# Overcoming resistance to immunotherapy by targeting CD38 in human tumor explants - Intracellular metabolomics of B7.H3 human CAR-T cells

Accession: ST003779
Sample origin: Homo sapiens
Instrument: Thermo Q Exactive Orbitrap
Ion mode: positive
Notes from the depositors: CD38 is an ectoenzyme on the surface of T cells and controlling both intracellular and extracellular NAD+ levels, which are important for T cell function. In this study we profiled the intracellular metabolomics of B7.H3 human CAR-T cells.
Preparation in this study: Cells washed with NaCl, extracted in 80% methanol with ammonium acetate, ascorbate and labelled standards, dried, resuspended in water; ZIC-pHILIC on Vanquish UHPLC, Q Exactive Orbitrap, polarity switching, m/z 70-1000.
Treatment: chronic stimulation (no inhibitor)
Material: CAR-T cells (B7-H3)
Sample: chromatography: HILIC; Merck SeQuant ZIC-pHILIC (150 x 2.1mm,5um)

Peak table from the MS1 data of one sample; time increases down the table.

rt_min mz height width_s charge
13.28 73.076 2.8e5 28 -
13.28 127.050 2.6e5 31 -
13.28 159.077 2.5e5 30 -
13.30 89.071 7.4e5 112 -
13.30 102.068 4.8e5 24 -
13.30 179.049 3.6e5 26 -
13.30 388.175 2.9e5 22 -
13.30 255.065 2.5e5 20 -
13.36 101.075 4.6e5 12 -
13.38 178.085 3.0e5 24 -
13.40 130.159 2.3e6 8 -
13.40 147.077 7.4e5 24 -
13.40 779.429 5.4e5 35 -
13.40 177.095 2.5e5 11 -
13.42 714.644 1.5e6 40 -
13.44 779.611 5.4e5 33 -
13.44 779.884 2.9e5 25 -
13.46 714.560 9.6e5 57 2
13.46 714.978 6.5e5 16 -
13.46 714.393 4.5e5 15 -
13.52 199.091 4.1e5 20 -
13.52 131.090 3.8e5 17 -
13.52 715.145 2.8e5 17 -
13.52 857.470 2.4e5 24 -
13.54 262.140 6.9e5 25 1
13.54 779.702 5.8e5 24 -
13.56 714.895 7.7e5 47 -
13.56 84.081 4.0e5 20 -
13.56 154.130 3.6e5 18 -
13.56 212.165 2.4e5 419 -
13.58 154.124 1.4e6 18 -
13.58 714.477 7.9e5 21 3
13.58 136.100 6.4e5 19 -
13.58 779.519 6.1e5 19 -
13.58 779.337 3.7e5 29 -
13.58 129.102 3.2e5 21 -
13.60 714.728 1.3e6 45 -
13.60 90.095 6.5e5 18 -
13.60 659.902 3.0e5 11 -
13.62 659.672 3.8e5 7 -
13.62 659.825 2.7e5 22 -
13.62 857.571 2.7e5 19 -
13.64 101.090 7.3e5 34 1
13.64 135.088 5.0e5 25 -
13.66 248.124 5.8e5 38 -
13.66 128.071 3.4e5 29 -
13.73 344.059 9.1e5 11 1
13.73 322.077 8.9e5 12 1
13.73 205.119 5.3e5 34 -
13.75 235.093 6.7e5 18 1
13.75 187.108 3.1e5 31 -
13.79 130.159 2.4e6 37 -
13.91 70.065 2.6e5 8 -
13.93 172.108 2.9e5 39 -
13.97 116.082 4.2e5 27 -
13.97 715.145 2.9e5 6 -
14.01 138.106 7.0e5 8 -
14.01 175.130 6.3e5 25 -
14.01 175.182 4.7e5 13 -
14.01 175.134 3.1e5 19 -
14.01 114.103 2.9e5 22 -
14.01 779.884 2.9e5 27 -
14.03 253.097 3.7e5 23 -
14.05 88.076 1.0e6 8 -
14.05 175.056 5.4e5 6 -
14.05 242.284 4.3e5 6 -
14.05 386.207 3.2e5 14 -
14.07 116.071 1.5e6 22 -
14.07 219.083 5.2e5 15 -
14.09 167.104 8.5e5 25 -
14.09 70.065 4.7e5 11 -
14.09 621.444 2.5e5 28 -
14.11 184.130 1.6e6 23 -
14.11 197.101 1.2e6 18 1
14.11 185.136 7.6e5 22 -
14.11 207.109 4.9e5 16 -
14.11 75.076 2.5e5 22 -
14.13 130.159 2.2e6 6 -
14.13 175.110 9.1e5 26 -
14.13 175.059 5.5e5 11 -
14.13 127.098 5.4e5 13 -
14.13 709.646 2.6e5 8 -
14.13 136.103 2.5e5 15 -
14.13 710.505 2.4e5 12 -
14.13 175.146 2.4e5 14 -
14.15 175.126 1.3e6 19 -
14.15 138.106 9.7e5 9 -
14.15 157.109 4.5e5 19 -
14.15 392.288 3.0e5 477 -
14.15 175.105 2.4e5 19 -
14.17 123.041 8.4e5 208 -
14.17 122.085 6.6e5 23 -
14.17 74.097 5.7e5 480 -
14.17 175.132 3.9e5 23 -
14.17 709.792 3.4e5 7 -
14.17 173.137 3.3e5 478 -
14.19 175.180 5.0e5 18 -
14.19 185.139 2.8e5 26 -
14.23 185.121 5.6e5 11 -
14.23 621.319 2.8e5 13 -
